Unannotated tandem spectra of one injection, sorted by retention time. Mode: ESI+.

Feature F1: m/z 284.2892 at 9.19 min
* 102.087 13
* 102.109 7
* 107.085 6
* 165.115 6
* 167.993 6
* 171.117 6
* 173.133 6
* 175.140 5
* 187.142 5
* 189.089 6
* 212.880 6
* 214.212 8
* 225.110 5
* 225.895 6
* 232.876 6
* 242.241 5
* 259.287 7
* 284.289 100

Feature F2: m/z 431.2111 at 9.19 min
* 95.088 11
* 102.086 9
* 111.114 12
* 139.986 12
* 177.129 11
* 184.070 23
* 185.899 10
* 193.120 10
* 197.085 10
* 200.991 10
* 206.007 9
* 215.183 10
* 249.055 11
* 251.224 10
* 320.187 14
* 326.286 12
* 339.218 10
* 431.212 100

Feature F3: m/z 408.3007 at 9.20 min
* 98.984 7
* 109.099 7
* 124.997 14
* 134.062 7
* 137.131 8
* 164.101 8
* 166.056 10
* 178.117 13
* 184.070 100
* 206.146 12
* 250.171 27
* 264.262 50
* 265.262 14
* 266.167 11
* 295.189 8
* 296.190 7
* 336.185 7
* 354.179 7

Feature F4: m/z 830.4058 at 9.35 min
* 124.997 9
* 146.980 13
* 184.070 100
* 185.070 17
* 218.015 9
* 388.176 11
* 533.382 7
* 592.252 12
* 639.362 8
* 641.466 9
* 645.476 8
* 649.508 22
* 650.506 17
* 769.445 9
* 773.494 11
* 775.454 9
* 828.519 18
* 830.406 60

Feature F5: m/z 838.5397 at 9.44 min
* 140.063 4
* 146.979 9
* 184.070 100
* 185.074 9
* 186.076 4
* 341.295 5
* 577.499 4
* 579.532 4
* 651.505 5
* 655.474 10
* 656.480 7
* 779.467 8
* 779.616 4
* 780.468 9
* 781.476 4
* 834.584 5
* 836.592 11
* 838.539 6

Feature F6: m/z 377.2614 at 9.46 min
* 104.055 10
* 117.069 10
* 119.083 100
* 120.087 18
* 135.076 15
* 137.091 10
* 147.067 12
* 159.089 11
* 167.010 16
* 175.005 10
* 184.072 21
* 189.004 18
* 203.045 19
* 213.041 13
* 221.151 12
* 264.264 13
* 267.055 11
* 267.110 10

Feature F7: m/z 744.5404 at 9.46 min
* 95.083 9
* 184.070 100
* 263.231 9
* 264.264 7
* 265.250 11
* 267.267 6
* 282.277 7
* 293.205 11
* 319.188 8
* 339.283 9
* 366.340 6
* 421.253 7
* 601.502 8
* 603.523 82
* 604.527 25
* 605.460 22
* 605.536 29
* 606.477 8

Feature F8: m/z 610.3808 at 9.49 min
* 95.079 8
* 98.977 15
* 155.002 41
* 159.097 9
* 165.161 8
* 173.013 37
* 173.042 10
* 184.066 16
* 184.977 9
* 223.125 8
* 237.014 8
* 258.002 8
* 260.041 10
* 425.380 100
* 426.385 51
* 438.385 12
* 439.375 20
* 571.334 9

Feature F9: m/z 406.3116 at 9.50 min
* 97.077 7
* 121.093 7
* 166.055 9
* 172.987 7
* 181.018 6
* 184.066 100
* 187.017 7
* 189.000 7
* 209.080 7
* 224.145 8
* 245.121 7
* 264.256 33
* 265.258 26
* 265.990 7
* 266.269 10
* 319.290 7
* 360.314 8
* 406.312 8

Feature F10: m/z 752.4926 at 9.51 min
* 109.090 12
* 119.075 12
* 121.089 11
* 131.070 11
* 163.994 12
* 184.057 55
* 185.059 11
* 203.160 29
* 294.289 16
* 295.295 15
* 307.272 12
* 361.242 100
* 362.245 26
* 392.259 33
* 611.486 17
* 613.505 14
* 621.256 21
* 697.404 11

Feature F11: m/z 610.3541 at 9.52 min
* 109.091 7
* 115.066 4
* 123.116 5
* 124.986 4
* 137.117 6
* 140.004 4
* 154.997 9
* 157.002 4
* 173.005 14
* 184.057 13
* 264.243 6
* 327.203 4
* 425.363 100
* 426.364 21
* 427.370 6
* 438.354 7
* 506.325 4
* 531.452 4

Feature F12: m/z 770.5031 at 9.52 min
* 123.105 6
* 138.042 6
* 168.051 6
* 184.058 100
* 185.060 4
* 194.986 6
* 204.068 5
* 293.182 4
* 333.269 4
* 339.258 6
* 538.472 6
* 627.479 6
* 628.482 5
* 629.492 50
* 630.495 19
* 631.440 11
* 631.504 14
* 731.429 5

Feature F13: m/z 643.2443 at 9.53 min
* 167.065 2
* 184.061 3
* 236.933 2
* 271.073 2
* 275.075 2
* 324.100 2
* 331.203 2
* 355.133 3
* 375.136 6
* 391.134 3
* 394.160 2
* 502.282 2
* 506.317 2
* 568.228 3
* 623.264 4
* 624.307 2
* 638.280 2
* 643.244 100

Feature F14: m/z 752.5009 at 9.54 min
* 121.093 11
* 133.091 20
* 135.108 10
* 147.105 10
* 184.060 100
* 185.060 14
* 203.163 29
* 269.206 12
* 294.294 19
* 307.275 25
* 361.247 93
* 362.250 23
* 389.270 10
* 392.261 32
* 393.267 11
* 506.315 12
* 612.498 19
* 621.261 15

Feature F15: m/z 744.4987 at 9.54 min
* 121.090 6
* 123.107 5
* 146.971 6
* 184.059 100
* 263.213 13
* 293.190 10
* 306.254 5
* 310.293 5
* 337.251 7
* 341.280 7
* 341.285 6
* 367.218 7
* 601.473 5
* 603.489 53
* 604.490 29
* 605.430 15
* 605.498 25
* 606.440 9

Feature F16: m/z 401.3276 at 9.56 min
* 115.957 13
* 117.958 17
* 145.094 13
* 147.115 13
* 157.095 13
* 159.113 18
* 163.141 21
* 175.107 14
* 184.068 16
* 198.124 13
* 203.136 18
* 207.206 13
* 217.188 14
* 253.188 19
* 365.308 23
* 383.317 20
* 395.950 19
* 401.328 100

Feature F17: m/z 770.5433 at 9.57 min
* 109.097 6
* 138.051 10
* 146.976 9
* 163.143 7
* 184.067 100
* 185.071 7
* 203.138 6
* 204.080 10
* 264.255 9
* 293.204 5
* 333.294 6
* 341.294 9
* 538.491 6
* 597.465 8
* 629.530 42
* 630.539 25
* 631.470 9
* 631.538 7

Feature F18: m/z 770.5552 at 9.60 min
* 126.057 5
* 184.069 100
* 185.073 6
* 204.085 8
* 264.267 5
* 267.266 5
* 284.290 4
* 293.208 7
* 332.288 4
* 339.280 7
* 341.298 11
* 556.519 5
* 613.483 4
* 627.522 9
* 628.526 8
* 629.539 33
* 630.541 19
* 631.546 4

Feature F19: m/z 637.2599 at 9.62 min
* 147.105 12
* 161.121 3
* 184.061 4
* 239.032 5
* 336.998 33
* 338.003 6
* 393.058 38
* 394.061 8
* 395.061 3
* 469.083 10
* 470.086 4
* 525.142 42
* 526.146 15
* 527.153 4
* 581.202 100
* 582.203 32
* 583.207 7
* 637.260 33

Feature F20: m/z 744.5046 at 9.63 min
* 107.078 5
* 136.110 6
* 137.123 6
* 184.060 100
* 185.065 9
* 263.217 6
* 265.229 9
* 310.285 6
* 337.247 7
* 339.134 5
* 341.280 6
* 478.283 5
* 603.494 72
* 604.495 47
* 605.425 11
* 605.508 15
* 606.513 6
* 682.439 6

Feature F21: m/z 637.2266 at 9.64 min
* 147.098 8
* 148.101 1
* 227.017 2
* 239.016 6
* 295.073 3
* 336.982 34
* 337.985 4
* 393.037 43
* 394.040 7
* 469.059 10
* 470.063 2
* 525.115 42
* 526.119 11
* 527.121 2
* 581.171 100
* 582.174 33
* 583.176 8
* 637.226 30

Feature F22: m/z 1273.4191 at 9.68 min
* 393.029 1
* 525.102 3
* 581.158 31
* 582.162 11
* 583.164 2
* 637.213 100
* 638.216 35
* 639.218 6
* 640.219 1

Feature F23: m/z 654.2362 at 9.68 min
* 147.095 5
* 239.011 3
* 295.067 3
* 336.974 14
* 337.976 2
* 393.028 21
* 394.033 4
* 469.049 4
* 525.103 28
* 526.107 6
* 527.111 2
* 581.158 100
* 581.244 2
* 582.162 31
* 583.163 7
* 637.212 61
* 638.215 28
* 639.217 5

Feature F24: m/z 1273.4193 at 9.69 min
* 393.030 1
* 525.103 4
* 526.104 1
* 581.159 37
* 582.162 11
* 583.164 3
* 637.214 100
* 638.216 35
* 639.218 7

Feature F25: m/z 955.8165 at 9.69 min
* 336.974 4
* 393.029 7
* 394.031 1
* 469.048 1
* 525.103 11
* 526.106 3
* 581.158 74
* 582.161 24
* 583.164 5
* 637.213 100
* 638.216 35
* 639.218 9
* 640.219 1

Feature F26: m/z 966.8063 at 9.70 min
* 184.051 2
* 327.185 2
* 336.974 3
* 393.029 9
* 469.051 2
* 525.101 11
* 526.104 3
* 581.157 56
* 582.159 22
* 583.162 5
* 637.212 90
* 638.215 38
* 639.217 8
* 659.191 100
* 660.194 40
* 661.193 10
* 662.201 4
* 677.194 3

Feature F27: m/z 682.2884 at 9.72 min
* 147.098 18
* 184.052 18
* 239.023 10
* 336.988 33
* 337.990 10
* 393.042 36
* 394.042 18
* 470.065 16
* 525.121 31
* 526.130 31
* 581.179 49
* 582.182 100
* 583.186 31
* 637.235 26
* 638.237 54
* 639.244 24
* 640.245 10
* 643.224 9

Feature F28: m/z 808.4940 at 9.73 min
* 95.075 2
* 109.088 3
* 146.965 43
* 184.053 100
* 185.055 5
* 465.184 2
* 603.465 13
* 604.471 5
* 605.478 3
* 625.449 27
* 626.450 15
* 627.387 2
* 627.457 4
* 749.426 30
* 750.431 13
* 751.374 3
* 751.436 3
* 808.494 40

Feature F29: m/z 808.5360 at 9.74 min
* 146.973 60
* 184.062 100
* 185.065 4
* 263.220 3
* 465.210 4
* 603.500 15
* 604.501 6
* 605.506 3
* 625.479 39
* 626.482 13
* 627.423 4
* 627.483 3
* 749.465 25
* 749.551 2
* 750.469 14
* 751.411 2
* 751.473 5
* 808.536 37

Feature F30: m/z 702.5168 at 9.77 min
* 137.128 6
* 149.124 6
* 184.066 68
* 266.274 7
* 267.272 8
* 279.255 14
* 292.295 8
* 313.261 27
* 314.267 7
* 339.277 100
* 340.283 17
* 364.246 16
* 390.266 12
* 561.501 7
* 563.516 15
* 659.261 43
* 660.263 27
* 661.264 6

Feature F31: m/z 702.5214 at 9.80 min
* 135.113 12
* 184.068 70
* 185.070 9
* 265.244 16
* 279.260 24
* 313.264 47
* 314.268 11
* 339.280 100
* 339.327 9
* 340.285 19
* 364.249 24
* 390.265 12
* 561.506 14
* 563.523 32
* 659.271 40
* 660.263 14
* 660.275 12
* 661.277 9

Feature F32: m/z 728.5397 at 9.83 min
* 107.081 8
* 121.098 8
* 123.113 10
* 177.158 7
* 184.069 7
* 294.306 8
* 305.277 8
* 307.292 12
* 308.295 6
* 337.266 100
* 338.269 18
* 339.280 76
* 340.283 18
* 390.266 14
* 392.280 17
* 587.524 9
* 588.528 8
* 589.538 11

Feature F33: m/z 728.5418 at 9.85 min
* 95.082 6
* 97.063 7
* 109.099 7
* 119.083 6
* 135.115 11
* 184.068 24
* 292.289 7
* 294.309 9
* 307.289 13
* 337.266 100
* 338.272 30
* 339.281 64
* 340.285 21
* 365.295 11
* 390.269 8
* 392.285 25
* 393.285 8
* 587.527 16

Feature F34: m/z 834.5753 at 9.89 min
* 146.977 8
* 184.069 100
* 185.073 5
* 293.279 5
* 341.303 4
* 342.299 4
* 649.503 10
* 651.515 12
* 652.519 7
* 652.585 6
* 653.460 6
* 773.489 5
* 775.503 8
* 777.448 11
* 777.573 7
* 778.446 7
* 832.555 4
* 834.580 8

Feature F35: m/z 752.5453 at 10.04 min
* 119.082 10
* 129.056 14
* 134.101 11
* 135.114 11
* 161.126 10
* 164.003 12
* 184.069 100
* 185.073 18
* 203.174 30
* 269.221 15
* 294.311 11
* 307.294 31
* 361.267 86
* 362.270 18
* 392.287 30
* 574.479 11
* 577.506 12
* 614.559 10

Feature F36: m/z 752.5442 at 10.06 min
* 95.081 10
* 135.116 12
* 143.082 10
* 157.098 13
* 184.070 100
* 185.075 16
* 186.074 13
* 287.233 10
* 307.295 11
* 361.267 96
* 362.266 27
* 389.298 10
* 392.285 28
* 506.350 12
* 574.479 17
* 577.508 12
* 613.541 13
* 749.569 10

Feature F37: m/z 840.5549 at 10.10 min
* 146.979 7
* 184.069 100
* 185.073 9
* 207.995 4
* 524.327 3
* 579.521 4
* 653.538 8
* 654.598 4
* 655.554 4
* 656.571 3
* 657.494 14
* 658.494 6
* 659.507 3
* 659.582 7
* 781.481 13
* 782.483 13
* 837.594 3
* 840.553 14

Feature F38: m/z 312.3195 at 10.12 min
* 98.995 4
* 100.071 4
* 102.087 5
* 116.107 18
* 131.061 5
* 144.133 4
* 157.122 5
* 160.083 4
* 165.053 3
* 166.161 4
* 167.072 4
* 185.097 4
* 187.110 4
* 189.116 4
* 215.262 4
* 242.235 4
* 284.296 4
* 312.320 100

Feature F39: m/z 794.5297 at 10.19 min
* 125.000 3
* 146.981 6
* 184.073 100
* 185.076 13
* 186.077 2
* 611.463 49
* 612.466 17
* 613.474 6
* 614.476 1
* 655.565 1
* 703.468 1
* 735.456 29
* 736.460 12
* 737.466 6
* 738.471 2
* 756.553 1
* 757.557 2
* 794.530 15

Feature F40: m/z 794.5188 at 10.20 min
* 124.998 2
* 146.980 6
* 179.142 1
* 184.070 100
* 185.073 12
* 186.075 2
* 479.208 1
* 611.455 62
* 612.458 24
* 613.465 8
* 614.470 2
* 655.558 3
* 735.444 34
* 736.448 13
* 737.454 6
* 756.538 2
* 757.541 2
* 794.518 13

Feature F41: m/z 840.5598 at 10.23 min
* 146.979 14
* 184.071 100
* 185.074 10
* 654.598 6
* 655.481 13
* 655.561 6
* 656.566 5
* 657.497 66
* 658.498 21
* 659.505 6
* 659.592 6
* 779.471 11
* 779.591 7
* 781.487 59
* 782.489 17
* 783.490 10
* 838.541 12
* 840.560 36

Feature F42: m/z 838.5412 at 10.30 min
* 146.980 20
* 184.070 100
* 185.073 11
* 567.389 12
* 637.467 9
* 651.528 10
* 653.457 8
* 655.476 19
* 656.480 7
* 691.378 12
* 750.459 14
* 751.457 7
* 776.513 8
* 779.469 9
* 780.474 8
* 781.486 8
* 834.576 6
* 838.537 13

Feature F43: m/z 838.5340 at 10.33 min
* 124.994 6
* 146.977 14
* 184.068 100
* 567.385 5
* 637.462 7
* 651.515 6
* 655.472 18
* 655.543 9
* 656.476 7
* 657.488 6
* 691.371 13
* 692.382 5
* 750.444 11
* 751.452 10
* 779.461 12
* 780.472 8
* 836.585 9
* 838.534 14

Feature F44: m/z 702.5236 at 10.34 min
* 135.118 4
* 149.128 4
* 155.005 6
* 184.068 100
* 185.075 7
* 265.240 4
* 279.259 8
* 313.267 16
* 314.269 6
* 339.280 34
* 340.287 5
* 364.252 6
* 390.264 4
* 561.511 6
* 562.512 5
* 563.521 7
* 564.530 4
* 660.279 4

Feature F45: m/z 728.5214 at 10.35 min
* 91.048 5
* 109.094 10
* 121.094 8
* 135.111 6
* 155.003 4
* 184.062 10
* 294.301 11
* 307.282 13
* 337.256 100
* 338.258 23
* 339.271 44
* 340.272 11
* 392.272 19
* 393.273 6
* 587.506 6
* 588.509 10
* 589.452 4
* 589.528 5

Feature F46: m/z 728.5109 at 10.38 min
* 95.079 5
* 109.092 4
* 121.094 11
* 135.108 7
* 184.061 14
* 263.218 7
* 294.297 5
* 307.278 10
* 308.275 6
* 337.252 100
* 338.255 23
* 339.267 46
* 340.272 12
* 390.250 6
* 392.266 22
* 393.271 5
* 587.505 8
* 588.503 5

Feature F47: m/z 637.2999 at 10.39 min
* 109.094 13
* 143.082 13
* 144.059 16
* 165.021 45
* 184.062 42
* 229.086 19
* 230.099 13
* 241.048 32
* 264.249 14
* 297.104 27
* 353.164 87
* 354.168 34
* 431.145 19
* 525.181 24
* 526.183 23
* 581.239 58
* 582.246 21
* 637.300 100

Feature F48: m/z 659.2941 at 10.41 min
* 98.982 2
* 145.096 2
* 163.099 2
* 165.024 2
* 184.063 2
* 204.076 4
* 264.256 4
* 298.129 2
* 302.196 2
* 322.142 2
* 350.191 2
* 366.114 2
* 426.864 3
* 471.290 3
* 539.169 3
* 656.524 2
* 656.614 2
* 659.296 100

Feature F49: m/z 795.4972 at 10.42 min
* 124.993 4
* 146.976 3
* 184.065 100
* 185.067 7
* 267.257 2
* 339.275 2
* 341.290 3
* 502.304 2
* 611.437 17
* 612.441 4
* 655.535 9
* 656.535 5
* 735.424 13
* 736.426 7
* 737.433 2
* 749.476 2
* 786.564 2
* 795.496 3

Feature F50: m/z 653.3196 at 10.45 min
* 109.101 6
* 124.999 7
* 161.034 9
* 173.027 8
* 184.069 17
* 264.268 6
* 311.134 17
* 335.163 7
* 337.181 9
* 353.178 7
* 367.193 15
* 391.095 7
* 447.157 11
* 597.260 16
* 598.259 10
* 599.270 7
* 637.328 11
* 653.319 100

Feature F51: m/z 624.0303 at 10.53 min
* 269.934 1
* 289.943 1
* 329.956 1
* 331.950 1
* 351.957 1
* 393.967 4
* 413.974 2
* 415.968 2
* 455.983 3
* 475.989 4
* 477.984 5
* 540.002 12
* 541.004 2
* 558.010 5
* 622.025 100
* 624.028 3

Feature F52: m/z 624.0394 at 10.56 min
* 289.946 1
* 290.931 1
* 331.957 2
* 351.963 1
* 393.973 3
* 411.982 1
* 413.980 2
* 415.976 2
* 455.990 2
* 475.998 2
* 477.993 4
* 540.010 11
* 541.011 2
* 558.020 3
* 622.035 100
* 624.038 2

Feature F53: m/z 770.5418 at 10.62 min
* 124.995 4
* 135.116 3
* 146.975 12
* 163.140 3
* 184.066 100
* 185.070 4
* 194.996 4
* 267.256 3
* 313.268 3
* 341.295 4
* 363.275 5
* 587.479 4
* 627.508 8
* 628.517 6
* 629.527 19
* 630.531 8
* 633.556 9
* 711.478 5

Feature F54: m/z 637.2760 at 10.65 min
* 147.110 4
* 175.010 2
* 184.064 3
* 215.135 3
* 239.037 3
* 252.258 2
* 271.192 5
* 283.095 2
* 295.098 2
* 369.167 4
* 393.070 3
* 449.129 34
* 450.129 7
* 452.122 2
* 525.153 2
* 581.218 16
* 582.215 8
* 637.276 100

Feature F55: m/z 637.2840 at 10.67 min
* 147.111 7
* 159.075 3
* 184.065 11
* 213.059 3
* 216.136 4
* 239.041 5
* 253.185 4
* 265.268 5
* 269.122 4
* 351.161 4
* 393.075 6
* 449.133 36
* 450.139 11
* 526.166 3
* 531.110 3
* 581.224 19
* 582.221 9
* 637.284 100

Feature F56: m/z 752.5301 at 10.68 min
* 121.097 3
* 124.996 3
* 135.114 3
* 146.977 3
* 184.067 100
* 185.070 10
* 203.172 4
* 264.258 3
* 269.281 3
* 307.287 5
* 361.261 19
* 362.265 7
* 365.290 4
* 390.293 3
* 392.280 8
* 611.519 3
* 613.539 4
* 749.564 3

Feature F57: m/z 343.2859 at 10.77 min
* 98.981 14
* 119.089 12
* 124.998 29
* 126.018 7
* 136.118 8
* 166.046 7
* 167.067 7
* 184.073 100
* 184.896 7
* 185.052 9
* 185.076 28
* 197.083 10
* 239.021 7
* 264.269 74
* 265.271 16
* 283.212 8
* 288.242 8
* 341.388 7

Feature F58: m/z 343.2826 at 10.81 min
* 95.083 5
* 98.984 6
* 105.113 5
* 115.946 6
* 118.854 7
* 124.998 24
* 126.003 5
* 150.088 5
* 163.071 5
* 164.070 5
* 166.057 6
* 184.072 100
* 185.073 12
* 198.218 7
* 225.159 5
* 264.265 72
* 265.274 17
* 340.359 5

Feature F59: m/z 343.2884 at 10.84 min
* 96.079 4
* 98.985 5
* 121.101 4
* 125.000 14
* 125.034 5
* 130.167 4
* 166.024 4
* 166.061 8
* 184.075 100
* 185.081 11
* 195.247 5
* 229.109 4
* 236.236 5
* 250.126 5
* 262.253 5
* 264.271 59
* 265.273 26
* 301.159 5

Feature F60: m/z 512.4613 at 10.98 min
* 114.098 8
* 122.087 13
* 144.100 13
* 145.103 8
* 148.984 8
* 174.999 8
* 184.070 25
* 237.110 8
* 251.182 11
* 258.116 10
* 300.240 9
* 301.153 11
* 310.098 8
* 342.159 9
* 349.021 11
* 359.139 9
* 361.085 8
* 512.462 100

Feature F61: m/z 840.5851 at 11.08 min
* 124.999 5
* 146.983 14
* 184.076 100
* 185.079 7
* 569.428 14
* 570.431 5
* 639.506 5
* 640.512 5
* 655.576 11
* 656.581 5
* 657.517 9
* 659.608 8
* 693.421 13
* 694.425 7
* 752.495 19
* 753.498 10
* 781.512 6
* 840.583 13

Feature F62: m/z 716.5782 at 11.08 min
* 125.002 2
* 184.076 66
* 247.246 3
* 252.272 17
* 253.274 5
* 264.273 100
* 265.276 20
* 272.263 5
* 282.283 13
* 283.284 3
* 506.500 5
* 507.503 4
* 518.501 17
* 519.504 7
* 520.512 5
* 536.511 12
* 537.515 6
* 698.567 4

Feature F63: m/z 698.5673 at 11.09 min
* 111.085 10
* 173.081 10
* 184.076 100
* 195.054 11
* 235.213 11
* 246.048 11
* 252.270 25
* 264.272 80
* 266.288 13
* 313.274 25
* 337.278 14
* 339.296 37
* 364.273 12
* 390.274 13
* 393.304 14
* 414.212 16
* 520.506 12
* 622.037 16

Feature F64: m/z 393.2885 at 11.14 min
* 51.992 9
* 60.938 10
* 107.082 10
* 124.994 19
* 126.979 9
* 145.082 9
* 149.019 100
* 149.132 11
* 150.022 23
* 183.038 10
* 184.068 63
* 185.004 13
* 185.069 9
* 187.021 15
* 212.977 10
* 262.256 11
* 264.260 28
* 393.286 39

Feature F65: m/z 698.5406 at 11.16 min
* 121.101 8
* 184.070 36
* 252.262 18
* 253.261 10
* 264.263 100
* 265.268 16
* 272.250 7
* 313.265 9
* 339.280 18
* 364.251 8
* 390.265 10
* 464.336 7
* 518.477 8
* 520.497 11
* 536.480 8
* 622.013 26
* 623.003 9
* 698.538 8

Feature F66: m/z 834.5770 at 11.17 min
* 124.998 4
* 146.977 30
* 184.069 100
* 185.072 8
* 186.074 2
* 222.080 2
* 491.243 3
* 629.534 8
* 630.541 3
* 649.498 4
* 651.515 22
* 652.522 9
* 653.524 3
* 774.565 2
* 775.508 19
* 776.504 8
* 777.523 3
* 834.581 25

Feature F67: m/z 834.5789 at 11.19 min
* 146.978 35
* 184.069 100
* 185.072 9
* 186.072 4
* 575.490 4
* 629.536 10
* 630.533 5
* 650.504 3
* 651.517 26
* 652.520 9
* 653.530 3
* 687.472 4
* 688.469 5
* 775.507 22
* 776.512 8
* 776.572 4
* 777.509 4
* 834.579 29

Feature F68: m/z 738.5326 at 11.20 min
* 124.996 3
* 146.978 9
* 184.068 78
* 185.071 11
* 186.073 4
* 215.188 3
* 261.214 3
* 279.263 3
* 287.230 3
* 301.209 3
* 306.270 4
* 535.502 3
* 537.518 4
* 597.474 7
* 598.478 4
* 683.484 8
* 735.552 4
* 738.533 100

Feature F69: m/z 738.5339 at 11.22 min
* 109.101 3
* 119.082 3
* 139.079 3
* 146.978 5
* 166.061 3
* 184.070 72
* 185.073 9
* 186.076 3
* 375.244 4
* 528.774 3
* 536.495 3
* 537.506 7
* 597.475 5
* 599.473 3
* 681.467 3
* 683.483 5
* 735.548 5
* 738.534 100

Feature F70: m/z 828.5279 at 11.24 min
* 146.979 18
* 184.071 100
* 185.075 10
* 245.018 5
* 304.087 16
* 329.109 9
* 363.106 5
* 376.112 4
* 388.182 10
* 489.348 5
* 500.305 8
* 572.327 5
* 613.344 5
* 628.386 5
* 643.458 5
* 649.507 4
* 672.422 6
* 683.442 4

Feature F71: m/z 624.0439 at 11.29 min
* 289.947 2
* 331.958 2
* 333.954 1
* 351.965 2
* 393.978 3
* 413.983 3
* 415.980 2
* 455.995 3
* 457.991 1
* 476.002 3
* 477.997 5
* 540.014 11
* 541.016 1
* 558.027 5
* 622.040 100
* 624.043 2

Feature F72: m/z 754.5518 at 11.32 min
* 125.001 4
* 146.984 17
* 184.076 100
* 185.078 5
* 269.226 3
* 361.281 7
* 362.283 2
* 363.296 7
* 364.299 3
* 392.296 6
* 547.478 5
* 548.485 3
* 569.463 11
* 570.466 4
* 617.521 2
* 693.459 6
* 752.533 11
* 754.551 4

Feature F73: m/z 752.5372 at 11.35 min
* 146.984 26
* 184.077 100
* 185.079 18
* 186.080 5
* 203.182 4
* 361.280 15
* 362.282 4
* 363.295 17
* 365.311 4
* 392.296 6
* 466.249 3
* 547.481 9
* 569.465 19
* 570.471 7
* 693.461 15
* 694.463 5
* 749.622 5
* 752.530 19

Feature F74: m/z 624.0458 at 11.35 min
* 289.948 1
* 331.961 1
* 351.969 1
* 393.978 3
* 413.984 2
* 415.980 2
* 455.996 3
* 457.992 1
* 476.003 3
* 477.998 5
* 540.017 12
* 541.017 2
* 558.028 3
* 622.042 100
* 624.045 2

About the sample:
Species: Homo sapiens
MS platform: maXis
Preparation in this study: 2013 protocol into aqueous and organic fractions; UPLC-QTOF MS on a maXis instrument.
Study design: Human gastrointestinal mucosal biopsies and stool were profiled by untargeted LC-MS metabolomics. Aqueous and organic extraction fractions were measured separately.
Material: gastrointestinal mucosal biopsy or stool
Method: organic extract, maXis
Dataset: Human dataset
